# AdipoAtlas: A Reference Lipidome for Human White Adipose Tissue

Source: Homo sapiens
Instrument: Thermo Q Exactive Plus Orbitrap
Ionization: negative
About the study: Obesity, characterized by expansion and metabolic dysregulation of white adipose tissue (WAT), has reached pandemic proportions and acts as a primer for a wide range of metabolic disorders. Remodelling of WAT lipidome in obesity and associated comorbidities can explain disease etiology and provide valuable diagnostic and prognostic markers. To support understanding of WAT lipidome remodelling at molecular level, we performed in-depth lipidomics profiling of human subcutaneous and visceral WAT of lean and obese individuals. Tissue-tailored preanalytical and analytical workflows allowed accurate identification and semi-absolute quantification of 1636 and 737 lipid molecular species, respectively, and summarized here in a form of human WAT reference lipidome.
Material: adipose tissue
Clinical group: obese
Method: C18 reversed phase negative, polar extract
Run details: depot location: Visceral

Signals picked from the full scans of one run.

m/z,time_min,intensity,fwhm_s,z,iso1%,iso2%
288.937,5.35,9.5e4,3,1,18,-
288.937,5.41,1.0e5,5,-,-,-
288.937,5.49,1.1e5,4,-,-,-
167.837,5.49,7.9e4,89,-,-,-
178.978,5.50,1.1e6,7,-,-,-
271.228,5.50,1.7e5,10,1,18,-
337.206,5.51,4.8e5,10,1,19,4
405.193,5.51,6.7e4,10,-,-,-
288.937,5.51,9.1e4,2,-,-,-
328.098,5.54,6.9e4,10,-,-,-
307.195,5.54,4.0e4,9,-,-,-
372.276,5.62,6.4e5,9,1,22,-
362.247,5.62,1.1e5,10,1,20,43
288.937,5.62,1.1e5,11,-,-,-
388.253,5.62,5.3e4,10,-,-,-
178.978,5.63,1.2e6,5,-,-,-
356.925,5.69,5.5e4,125,-,-,-
387.156,5.70,1.1e5,10,-,-,-
243.197,5.72,3.8e4,17,-,-,-
416.375,5.74,9.1e4,11,1,27,-
288.937,5.75,9.5e4,9,-,-,-
169.833,5.75,7.1e4,86,-,-,-
299.259,5.81,8.6e4,10,1,25,-
367.189,5.82,5.6e4,10,-,-,-
388.343,5.82,4.8e4,12,-,-,-
299.202,5.83,8.0e4,9,1,22,-
435.177,5.84,4.0e4,9,1,38,-
608.319,5.87,6.3e4,12,-,-,-
590.347,5.87,3.9e4,12,-,-,-
540.331,5.88,4.0e5,15,1,31,-
178.978,5.95,1.1e6,9,-,-,-
134.865,5.95,8.2e5,288,-,-,-
381.232,5.95,2.6e5,10,1,19,-
509.288,5.95,1.9e5,11,1,25,-
178.978,6.04,1.0e6,6,-,-,-
206.973,6.04,6.8e5,5,-,-,-
310.931,6.05,6.1e5,185,-,-,-
271.228,6.05,1.3e5,10,1,18,-
288.937,6.05,1.2e5,36,-,-,-
447.352,6.05,3.9e4,10,-,-,-
